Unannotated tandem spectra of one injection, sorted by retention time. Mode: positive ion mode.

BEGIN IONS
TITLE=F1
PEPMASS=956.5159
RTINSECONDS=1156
298.0488 25
320.0405 23
352.0434 26
353.9641 18
355.9685 17
366.0710 20
371.9998 21
373.9911 18
395.0148 29
402.9005 17
419.7184 21
443.2448 36
491.8867 17
498.8999 17
502.3343 60
503.3313 76
504.2127 17
504.3312 20
506.3608 63
507.3579 28
526.2659 36
530.5464 18
581.1667 22
603.5128 18
604.5320 21
605.5960 18
610.5837 21
628.5706 18
651.5556 20
676.2150 19
745.3396 28
786.5818 17
788.6245 19
808.5942 100
810.5921 22
879.5847 19
END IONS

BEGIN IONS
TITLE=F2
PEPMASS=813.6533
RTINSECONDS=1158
104.1044 26
109.1157 10
124.9958 53
184.0694 8
264.2626 10
305.3063 10
391.9299 6
443.2396 8
497.2227 9
503.3432 7
504.3482 6
506.3654 5
507.3941 7
522.2107 6
538.4976 4
554.6420 6
571.5670 6
580.3079 6
585.8635 8
603.6086 5
628.5388 12
629.1582 5
629.5723 11
639.3973 5
668.4202 4
721.8079 4
732.9136 7
756.5306 6
757.5155 9
769.2063 6
786.5746 8
796.6743 5
808.5858 11
811.0756 4
813.6412 100
END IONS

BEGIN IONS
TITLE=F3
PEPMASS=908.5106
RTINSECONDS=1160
138.1154 28
267.0039 28
267.9969 21
283.9964 100
294.1505 16
297.0711 19
305.9789 78
307.9887 42
330.9235 24
378.0273 13
388.3919 20
432.9658 19
464.2572 18
467.1246 16
494.8687 23
578.2861 17
591.3084 13
603.5476 18
610.6044 38
610.7637 10
643.1287 11
657.3533 18
658.0600 10
724.3605 20
786.6542 21
787.5690 15
808.5530 18
826.4705 15
834.6185 10
850.4175 14
875.5423 25
876.5601 19
892.5317 11
892.8572 26
893.5966 29
894.5559 15
END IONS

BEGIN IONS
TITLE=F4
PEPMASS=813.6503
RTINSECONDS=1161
104.1074 25
109.1007 7
120.9792 10
125.0004 13
145.9887 12
184.0741 29
332.9543 6
361.9864 6
399.0065 8
401.0972 7
404.4518 8
483.1456 8
503.3354 6
504.3690 6
519.9490 8
524.3644 8
526.2297 8
527.2615 6
533.3945 6
553.3102 8
561.3892 12
603.5466 18
622.4546 6
626.8658 7
630.5359 7
652.4964 6
759.5146 6
772.5204 6
777.2728 9
786.5886 9
796.5717 7
797.7111 8
799.6060 6
808.4583 7
810.7949 7
813.6428 100
END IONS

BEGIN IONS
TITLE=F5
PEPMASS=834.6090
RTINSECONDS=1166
107.0746 32
283.9773 58
287.9757 60
326.0505 44
339.2030 60
345.1179 47
351.1861 32
373.3835 58
509.1906 50
510.2552 50
548.3414 53
557.4110 47
561.2313 48
575.5052 95
652.6034 47
653.5434 34
679.7666 24
680.4728 45
689.2407 40
690.5167 56
701.3718 44
721.2602 31
727.5123 60
741.5474 84
744.3835 44
745.3459 29
748.5854 100
772.5157 56
775.5008 61
777.7023 29
779.2200 45
786.3361 26
791.5057 32
792.5594 37
819.3264 58
832.3441 44
END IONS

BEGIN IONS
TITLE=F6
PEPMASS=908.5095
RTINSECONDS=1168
46.0289 7
104.1086 42
116.1411 6
211.2184 21
266.9888 26
283.9951 94
303.9808 35
305.9770 100
306.9711 32
307.9810 22
429.1219 27
442.8951 31
448.9003 10
503.2021 31
517.3807 14
521.9492 28
593.5084 21
610.2473 35
612.2720 28
628.6233 34
629.1638 17
629.5334 35
630.3185 31
630.7394 10
648.9821 15
655.4031 15
681.4174 16
756.5474 13
793.6628 30
808.6050 22
839.7198 15
851.7603 19
858.7577 13
893.5966 54
894.5613 58
894.8362 12
END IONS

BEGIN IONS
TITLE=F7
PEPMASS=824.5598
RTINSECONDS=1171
102.1298 91
104.0993 100
234.9279 44
282.0085 80
321.9601 56
327.1201 56
341.9298 71
362.2564 100
376.2464 53
382.9816 51
389.9642 73
429.9680 93
430.2914 62
430.8400 93
436.1686 58
462.0352 38
474.2935 82
475.2012 76
503.3368 89
507.3798 71
515.2203 60
535.1747 67
553.2849 51
620.7310 56
662.1084 67
689.5407 44
727.1313 40
740.6531 53
761.3486 96
765.4850 71
765.7056 62
766.4463 87
766.6026 78
767.4357 96
775.3840 73
822.7717 58
END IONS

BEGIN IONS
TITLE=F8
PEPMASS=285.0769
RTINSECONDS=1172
44.9349 2
89.0180 2
91.0464 4
104.0387 1
105.0296 4
111.0864 5
117.0600 2
118.0684 5
119.0677 2
138.0042 2
143.0522 3
154.0510 3
165.0585 2
165.9403 1
200.8651 1
257.0978 4
258.0859 4
269.0572 3
283.1858 5
285.0784 100
END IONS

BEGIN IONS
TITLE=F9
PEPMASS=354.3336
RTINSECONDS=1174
97.0596 59
109.0993 20
112.8887 6
115.9601 22
119.0882 5
219.2169 31
251.2824 26
256.9152 3
264.2722 21
289.2781 20
293.0925 8
302.2734 25
313.2736 19
319.3041 100
320.1136 6
320.3073 15
332.3072 48
333.3179 6
335.0795 8
336.3624 26
337.3044 42
348.3049 7
END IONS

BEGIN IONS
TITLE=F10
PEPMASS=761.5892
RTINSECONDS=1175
105.1144 15
125.0000 12
184.0660 14
310.2941 9
337.0894 12
357.0392 15
359.9220 9
394.9243 7
400.1870 6
433.1689 7
446.8711 9
447.1337 9
455.0625 7
490.3005 8
501.0424 9
505.3140 9
507.3785 11
547.3175 8
558.3640 11
567.9384 7
581.3481 8
590.5722 8
623.4927 17
645.2024 12
648.1995 9
678.4103 8
681.4123 13
687.8291 8
708.4306 20
719.3043 11
720.8237 11
739.5809 6
740.5667 9
758.5465 31
759.5976 22
761.6002 100
END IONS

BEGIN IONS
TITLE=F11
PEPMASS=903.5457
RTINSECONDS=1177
104.0960 21
123.1188 24
263.2528 25
266.9749 46
267.9922 39
268.9976 25
283.9922 84
284.9948 24
346.1624 25
351.1966 20
374.0368 24
390.1994 19
494.1809 17
506.4273 20
508.3471 23
564.3629 27
583.4193 20
586.2592 31
591.2640 27
603.4113 26
605.5244 24
606.2829 25
628.5275 28
680.4928 21
788.6180 19
808.5888 48
868.4915 22
869.5192 67
870.5276 52
871.5035 25
884.0589 37
887.5214 39
888.5350 100
889.2515 18
889.5202 74
890.8141 29
END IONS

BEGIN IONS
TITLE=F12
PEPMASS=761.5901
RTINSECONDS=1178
104.0981 12
109.1059 13
117.0759 33
125.0024 14
184.0665 14
337.1478 12
366.0554 13
377.1042 10
377.2216 10
419.0694 8
432.9520 10
467.2371 9
471.2323 10
478.1104 11
503.3334 7
510.9708 8
546.1798 10
547.3212 35
558.7978 11
579.5141 11
606.3741 12
624.4838 10
625.4570 11
630.9567 10
653.1972 11
662.2935 10
669.8573 12
687.3375 7
708.4350 7
711.5250 8
714.4557 10
740.5885 11
744.3746 7
758.5718 26
759.6003 23
761.5850 100
END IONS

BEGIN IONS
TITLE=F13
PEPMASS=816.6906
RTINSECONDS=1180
70.0895 25
104.0971 56
266.8352 11
266.9971 22
271.0560 27
283.9966 100
337.2776 22
374.9824 28
393.9353 20
401.0623 27
485.1961 16
503.3184 12
506.1496 20
516.8179 11
528.2468 19
535.4915 24
579.2730 20
603.5342 42
619.1859 17
671.4176 24
687.0992 23
735.7897 18
748.1813 18
756.4005 15
763.0282 23
779.4251 13
780.3778 19
781.4946 14
785.5864 22
797.3907 18
799.4583 15
802.4940 19
804.4980 20
809.5615 23
811.5675 17
812.4440 20
END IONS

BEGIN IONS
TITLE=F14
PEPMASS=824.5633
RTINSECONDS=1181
97.0588 54
306.9962 35
338.9196 20
339.3976 33
363.1190 24
377.1825 23
392.1076 33
429.0141 44
460.5274 34
484.5079 33
502.3441 40
514.5366 23
528.9955 49
529.4243 36
537.2524 48
540.1981 33
563.0311 17
585.6872 37
597.2278 16
647.6057 54
732.5620 26
756.5565 22
764.2529 18
765.4623 44
766.6050 29
767.3406 13
771.4512 16
786.6732 15
791.2834 38
801.1741 42
806.5620 40
807.5553 16
808.6473 38
810.3802 20
821.6348 14
824.5715 100
END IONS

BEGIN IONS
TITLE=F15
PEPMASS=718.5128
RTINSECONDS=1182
95.0782 2
98.9815 5
100.9820 1
104.1062 3
124.9998 12
184.0749 7
185.1008 1
264.2855 1
341.2975 1
378.3169 1
401.3366 1
501.2580 1
504.2992 1
509.8290 1
519.2391 1
525.3320 1
545.4559 1
576.5177 1
629.3712 1
635.3649 1
636.0236 1
637.3937 1
647.4592 1
668.5676 1
674.6010 1
680.1454 1
684.4254 1
692.8526 1
695.8188 1
699.5643 3
700.5794 1
702.8666 1
704.0311 1
711.5046 1
714.2450 1
718.5045 100
END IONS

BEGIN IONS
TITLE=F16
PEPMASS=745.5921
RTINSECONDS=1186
124.9964 12
184.1183 6
306.2541 3
333.8933 3
341.2824 5
362.2779 6
393.1967 4
403.0998 5
516.8865 4
533.6443 3
547.3309 22
558.8542 4
567.9330 6
591.0768 5
592.6772 3
602.5175 4
609.4879 5
619.0804 6
645.4443 6
650.9630 3
678.0681 3
678.9729 5
683.3990 6
699.4159 5
700.4373 8
712.6021 5
729.4657 5
731.4531 7
739.9398 4
740.7983 4
741.5728 3
742.4230 4
742.5531 3
742.8712 3
743.5417 24
745.5834 100
END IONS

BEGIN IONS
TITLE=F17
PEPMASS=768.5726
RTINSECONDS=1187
109.0929 8
125.0203 12
223.8141 12
259.0376 11
270.1206 11
310.3165 8
311.9161 8
337.0013 8
339.2854 10
356.2749 7
390.2745 8
397.2652 8
418.9013 10
429.2150 10
481.3030 7
482.3194 12
488.1600 15
507.4019 9
513.3778 8
574.3740 9
580.1765 9
599.2081 10
625.3511 9
625.4950 10
625.8138 8
627.2358 12
627.5407 100
628.1981 8
628.5282 57
631.5225 11
641.5804 9
642.1718 8
688.5770 8
746.4001 11
766.5056 10
768.5731 53
END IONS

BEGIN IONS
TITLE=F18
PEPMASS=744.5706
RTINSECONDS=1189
100.9809 5
124.9976 17
244.0170 7
259.1973 4
340.3488 6
353.3054 5
354.3033 6
355.2819 7
361.0881 7
390.3796 9
394.2165 5
487.7866 7
503.3091 5
507.2546 8
555.3069 6
590.3748 9
594.6761 5
599.0272 4
601.5198 6
602.5225 4
603.5087 4
605.5422 8
624.3044 6
635.2754 5
635.7756 5
650.4268 6
659.5272 4
686.4197 4
690.5632 5
695.3208 5
726.5392 4
727.5378 5
741.4832 5
741.9817 6
742.5434 32
744.5673 100
END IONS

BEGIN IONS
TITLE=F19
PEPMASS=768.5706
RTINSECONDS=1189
95.0792 8
105.0665 5
107.1021 4
124.9973 6
184.0667 7
308.2295 6
359.3035 6
360.9186 7
361.9626 5
383.7914 6
441.2204 6
573.7936 5
583.4891 7
607.4131 4
619.5781 5
625.4728 6
627.5298 100
628.5359 78
629.5237 12
629.7401 7
631.4220 4
631.5610 4
644.6290 5
683.3570 6
689.5211 6
707.4926 5
716.7736 4
728.5499 6
749.5212 6
749.7380 4
750.3689 6
753.5895 5
753.8276 4
754.4902 6
764.1725 5
766.5371 15
END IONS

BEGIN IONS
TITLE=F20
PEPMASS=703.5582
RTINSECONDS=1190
97.9315 21
104.1038 39
124.9950 50
125.9976 26
185.0639 14
337.2633 26
383.9647 17
409.2043 18
448.3276 14
503.3238 15
518.9208 11
537.3321 18
545.4830 13
547.3316 12
561.4957 22
564.5069 16
575.0089 18
577.3363 14
598.7303 23
605.4425 17
629.7014 21
637.7888 20
639.3222 13
641.3857 19
641.9001 16
663.9895 12
674.2042 18
684.0531 12
686.5557 15
689.4738 15
699.5636 12
700.6354 18
700.7590 11
701.2379 13
701.5136 100
701.7951 12
END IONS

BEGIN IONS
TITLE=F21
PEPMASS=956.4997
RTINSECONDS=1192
68.0712 14
120.0788 18
171.1826 17
301.0213 31
316.0233 23
322.0585 16
361.0071 19
372.0068 22
374.0131 29
395.0288 14
443.2416 23
447.2869 26
481.0452 17
502.3089 100
503.3237 72
504.3501 14
506.3643 68
507.3567 17
507.4509 16
508.3826 14
527.3233 19
598.6736 16
608.3530 17
613.3261 15
677.3831 21
758.3252 16
782.1843 16
788.5874 15
808.5832 28
824.5694 16
842.7570 16
872.5958 17
876.5494 15
911.6025 14
913.5319 14
941.4775 14
END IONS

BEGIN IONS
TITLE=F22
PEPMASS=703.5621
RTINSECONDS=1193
107.1285 9
124.9962 40
184.0698 14
185.1055 14
211.9375 7
264.2657 10
281.2425 20
328.2298 18
346.0157 15
387.1080 13
412.9702 5
443.3769 7
444.8549 7
457.1709 9
500.7171 6
504.3116 14
522.0610 10
552.0855 5
552.3544 4
560.4920 18
567.3480 7
580.2109 6
598.6029 14
603.5209 19
605.4794 8
607.4677 7
612.3497 14
612.7626 6
630.1393 11
642.3999 6
667.4063 8
700.4374 26
700.7773 6
700.9248 10
701.5110 39
703.5547 100
END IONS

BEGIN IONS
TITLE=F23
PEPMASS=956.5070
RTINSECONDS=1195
104.1046 22
185.0736 16
262.2440 14
274.0988 17
300.9871 13
339.0337 19
353.9778 18
371.9924 14
374.0363 16
387.0128 16
389.0382 13
395.0891 18
448.2976 14
496.3152 12
502.3296 100
503.3268 41
504.3272 45
504.4974 11
506.3593 44
506.5447 16
507.3812 29
508.3785 11
530.3463 16
550.2574 11
609.3306 11
656.3865 18
674.2391 19
675.2007 17
786.5769 12
808.5587 21
809.5777 11
843.8287 11
877.2540 11
886.5593 12
922.9600 18
941.6789 12
END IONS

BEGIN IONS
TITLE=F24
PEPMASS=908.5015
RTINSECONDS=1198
73.9556 34
104.1010 30
264.2663 62
267.0053 79
280.2404 27
283.9828 70
294.1272 57
306.9901 79
307.9780 70
308.3484 29
310.0290 86
321.0228 70
333.0117 59
379.3167 36
434.7308 32
481.6711 34
555.8739 34
562.4144 23
574.2801 43
610.5932 32
628.6447 46
640.4675 79
658.3710 30
669.3466 52
677.7753 29
706.4912 38
759.4561 80
786.7556 43
808.3376 23
852.4537 55
875.4555 54
876.5812 66
893.5483 52
894.5272 100
895.5413 36
906.7091 45
END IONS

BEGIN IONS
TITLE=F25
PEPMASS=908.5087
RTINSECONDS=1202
104.0997 72
262.9392 32
265.9768 29
266.9910 37
279.1493 26
283.9862 100
305.8246 18
305.9827 90
306.0904 29
306.9707 62
307.9792 69
318.0143 39
322.0028 41
324.0512 27
450.2651 20
486.1492 34
604.5251 21
610.6376 33
627.4284 14
628.6682 46
629.5287 28
630.6120 33
631.3950 23
640.5242 15
651.5154 24
681.2850 20
704.5343 16
729.5907 35
773.5338 32
776.4587 35
875.5283 26
876.5706 31
888.9566 12
889.1682 22
892.5892 18
893.5649 34
END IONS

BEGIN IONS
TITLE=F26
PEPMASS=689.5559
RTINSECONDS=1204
98.9790 25
121.0880 23
125.0004 17
141.1579 25
250.8888 17
264.2635 22
271.0731 16
276.9476 17
308.3015 19
335.8402 31
377.2203 22
382.9168 21
411.3007 24
411.4429 13
422.0264 17
422.2556 22
451.9849 23
482.9348 11
485.7372 14
488.0094 19
503.2975 27
507.1726 17
516.0284 21
536.8973 25
540.7437 13
546.4134 26
550.5362 17
553.3051 13
557.3584 26
561.3149 29
589.9250 24
627.9591 19
653.2925 19
671.5424 18
687.5081 16
689.5576 100
END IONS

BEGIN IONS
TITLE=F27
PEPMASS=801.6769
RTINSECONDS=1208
184.0940 18
194.8384 19
284.3073 50
291.0006 33
314.7241 11
357.1348 26
364.9663 50
382.0318 36
462.9486 37
504.5016 21
510.5875 13
513.8219 26
517.2668 25
521.5440 32
550.1207 35
575.2630 50
577.2325 45
599.4862 36
602.8149 43
619.5165 13
707.5375 25
722.3449 29
724.5961 42
738.8906 37
739.5728 13
744.5776 24
745.5302 56
749.7471 24
783.4916 31
784.5818 100
785.5402 38
786.4955 24
787.5732 17
798.4036 42
798.7001 11
800.1506 19
END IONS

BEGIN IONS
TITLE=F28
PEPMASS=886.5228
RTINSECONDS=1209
124.1119 58
184.0631 60
256.9552 32
267.9651 52
268.7614 22
282.0248 47
283.9947 83
285.0104 100
298.0824 43
328.0198 48
331.0339 51
349.0493 48
378.1661 42
430.0925 56
502.3247 78
506.3500 53
554.2834 44
567.2409 45
590.2690 21
592.3171 74
602.2597 51
606.5543 52
607.2744 65
613.4978 27
618.0849 35
692.3439 79
696.3556 39
749.1531 22
753.4298 34
775.6063 47
787.6823 21
788.8917 22
845.5607 39
853.5519 70
870.5238 42
884.5472 30
END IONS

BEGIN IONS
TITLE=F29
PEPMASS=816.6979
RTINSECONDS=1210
102.0894 56
104.1349 37
125.0013 100
184.0821 43
277.9642 64
283.9846 60
284.9910 57
357.8860 54
359.9764 51
360.4034 40
409.4622 44
496.0997 47
502.0063 30
502.3372 31
505.2360 53
509.2756 34
519.2314 37
522.2158 76
536.5221 47
550.2863 43
561.0911 36
561.4640 66
564.2532 46
646.5862 30
677.5865 36
699.7676 41
725.4074 64
727.5145 34
782.4998 47
784.5928 31
786.4091 56
786.6302 50
800.3897 41
801.7031 50
803.6491 63
808.6025 49
END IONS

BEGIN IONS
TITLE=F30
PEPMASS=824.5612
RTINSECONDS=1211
123.1223 31
162.9759 18
264.9802 31
283.0207 25
283.2584 26
284.0561 23
320.0937 42
322.9214 26
331.0125 27
349.3732 26
355.2193 32
355.9768 28
381.2223 30
502.3701 26
506.3683 53
513.2341 22
525.3448 23
532.0403 29
550.3261 24
601.3964 29
610.4431 19
611.5738 19
641.5312 19
642.3631 21
650.6078 21
676.9404 23
713.6334 31
765.6668 22
766.5130 36
767.5079 35
789.3671 23
807.4360 29
808.5640 26
809.3856 29
809.5537 23
824.5566 100
END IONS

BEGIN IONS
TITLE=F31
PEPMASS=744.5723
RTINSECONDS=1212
98.9766 2
104.1018 3
105.1039 1
116.1092 1
117.0647 1
124.9974 4
184.0731 6
185.0740 1
265.2536 1
268.2231 1
287.2653 1
289.2525 1
363.8482 1
378.3711 1
388.7246 1
414.6798 1
468.3663 1
482.3304 1
529.4493 1
590.1057 1
596.2371 1
600.5071 1
603.5538 1
603.6970 1
620.3784 1
628.1120 1
649.4553 1
669.5945 1
682.5948 1
686.9509 1
711.5254 1
738.4122 1
740.7009 1
741.4860 2
742.5365 3
744.5669 100
END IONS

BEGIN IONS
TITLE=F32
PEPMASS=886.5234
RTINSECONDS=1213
102.0808 65
159.9276 24
186.1063 57
248.0497 26
267.9951 34
279.0178 45
284.0078 85
284.9955 100
307.0323 42
312.0287 34
325.0934 31
391.3011 46
496.1877 38
506.3878 45
525.9795 54
526.3220 32
535.2673 58
536.2541 42
554.2657 58
570.2406 46
586.2499 41
590.3000 51
632.2471 45
740.5186 58
770.4493 28
774.4354 27
775.4750 58
786.6301 39
792.8627 46
795.5641 41
808.5480 43
809.6174 53
817.0692 62
833.6435 36
852.4473 41
870.6798 36
END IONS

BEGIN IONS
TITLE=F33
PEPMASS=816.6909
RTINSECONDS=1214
98.0577 15
104.1158 24
117.0660 13
241.9450 15
264.2574 12
267.9904 11
269.0012 16
284.0069 15
284.2845 10
316.3729 14
380.7728 17
476.1631 11
499.3204 10
502.3397 10
504.2324 11
507.3447 14
537.3318 9
577.2978 16
579.2839 11
587.3465 9
603.5117 14
704.3285 13
710.1718 9
749.5070 22
757.5189 11
765.4707 9
783.4167 15
786.6727 15
796.3421 13
800.5279 14
801.4490 10
802.0615 17
808.5759 23
809.5869 13
810.5232 10
816.6851 100
END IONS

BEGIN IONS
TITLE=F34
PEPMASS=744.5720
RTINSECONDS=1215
98.0914 1
104.1017 2
109.1168 1
124.0824 1
124.9951 6
184.0772 7
283.9850 1
285.2776 1
335.1234 1
365.2871 1
381.0097 1
465.3213 1
490.8583 1
507.3724 1
525.3572 1
679.3917 1
681.4777 1
682.5258 1
683.5792 1
684.4807 1
740.4432 1
740.7004 1
741.5085 3
741.7770 1
742.1896 1
742.5515 5
743.0339 1
744.5733 100
END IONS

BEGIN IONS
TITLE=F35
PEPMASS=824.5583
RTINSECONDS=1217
107.0876 7
146.9802 20
155.0345 6
283.0319 4
392.4274 5
409.9684 5
430.7829 4
433.1588 5
451.0058 4
476.1377 5
478.3264 14
502.2543 6
502.4091 5
506.3546 4
507.3669 5
513.2410 6
542.5226 5
550.3042 4
551.4660 5
592.0146 4
601.3474 4
623.4997 5
632.6871 8
642.4705 8
645.4637 8
647.6738 5
666.5181 5
742.4303 5
765.4813 12
766.4835 25
767.4645 25
769.4633 36
776.1319 5
808.5899 6
809.6022 9
824.5530 100
END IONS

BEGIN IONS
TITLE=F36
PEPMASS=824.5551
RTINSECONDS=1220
91.0470 9
93.0788 5
107.1008 11
109.0966 9
124.9918 9
148.9934 8
184.0784 7
188.0010 6
305.9767 6
361.2965 6
381.6687 9
403.3506 5
441.2421 9
491.2766 7
498.2063 8
502.2952 6
504.3254 6
505.2997 6
513.2408 9
520.2745 6
540.2579 7
549.4491 6
549.6180 6
623.4901 11
625.5577 7
628.6007 6
629.0531 10
631.7394 8
645.4881 15
765.4775 9
768.4766 6
769.4750 57
770.4376 7
779.5798 5
806.5862 7
824.5455 100
END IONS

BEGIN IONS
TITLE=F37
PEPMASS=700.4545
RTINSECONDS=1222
109.0912 2
124.9905 3
255.0087 2
285.2719 1
299.2485 1
338.2823 2
339.9818 2
353.1150 2
371.2319 1
373.8438 2
377.1561 1
383.2914 2
401.2469 2
422.2029 2
431.6780 2
441.2807 2
459.2923 1
489.1726 2
504.3210 2
508.2296 2
517.3784 2
573.6419 2
584.2347 2
594.0641 2
600.4734 2
601.4794 3
639.4410 1
640.4147 1
641.3977 7
642.3591 3
655.8861 1
663.6744 1
668.9822 3
683.3027 1
698.4482 9
700.4453 100
END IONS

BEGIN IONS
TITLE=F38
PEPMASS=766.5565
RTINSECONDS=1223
95.0816 2
105.1106 3
124.9927 2
146.9753 2
304.9911 1
332.9827 2
335.2576 2
370.3271 1
373.1210 1
387.2729 1
387.7908 1
391.3207 1
434.3240 2
464.3008 2
515.5968 3
540.3572 2
558.2186 2
559.5435 2
561.5086 3
583.4459 1
585.1461 2
590.3085 1
623.4857 3
627.5175 15
628.5462 8
678.5131 2
703.4557 3
707.4916 10
708.4700 5
708.7057 2
709.5052 2
724.4868 2
748.5587 2
763.5348 2
764.5697 5
766.5580 100
END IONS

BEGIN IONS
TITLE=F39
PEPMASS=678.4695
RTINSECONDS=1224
86.0885 1
94.0590 2
104.0999 2
124.9991 5
174.9167 1
184.0840 2
184.1375 2
297.8997 1
339.1181 1
349.9960 1
369.3485 1
376.3785 1
390.3878 1
397.9039 1
418.9946 1
434.2308 1
451.3099 1
472.2350 2
515.0397 2
562.2531 1
583.1721 1
584.4528 1
605.5310 1
620.3882 1
623.3145 2
631.4873 1
642.1782 1
659.3946 2
660.4358 1
665.2983 2
674.7856 1
674.9141 1
675.1252 1
676.2641 1
676.4890 8
678.4706 100
END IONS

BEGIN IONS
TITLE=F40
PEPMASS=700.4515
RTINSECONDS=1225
98.9691 2
104.1065 3
109.0828 3
119.0829 3
124.9914 6
263.2505 2
265.0958 1
269.9831 3
286.0679 2
313.2760 2
321.2603 3
364.2554 2
365.1368 2
410.1366 2
410.3561 2
420.2269 4
439.3213 2
517.3769 2
538.8351 2
541.8582 1
546.2889 2
605.6563 1
630.4205 2
632.1168 2
638.5703 1
639.0107 1
639.3415 2
640.3747 2
641.3564 2
643.4814 1
663.4510 1
678.9818 2
685.3361 1
685.5483 2
696.5544 1
700.4540 100
END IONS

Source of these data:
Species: Homo sapiens
Instrument: micrOTOF-Q II
Study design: Hospitalized patients with moderate or severe COVID-19 were enrolled in a randomized trial of chloroquine plus placebo versus chloroquine plus colchicine. Blood samples were profiled by LC-MS metabolomics to describe the clinical profile and systemic inflammation.
Clinical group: COVID-19 (SARS-CoV-2), hospitalized
Method: reverse phase C18, ESI positive, micrOTOF-Q II
Extract: acetonitrile-methanol (1:1)
Material: blood
Title: Randomized clinical trial for the treatment of moderate to severe cases of the disease caused by the new coronavirus-2019 with chloroquine and placebo versus chloroquine and colchicine
Keywords: SARS-CoV-2, Covid-19, chloroquine, colchicine, CoronaMassKB
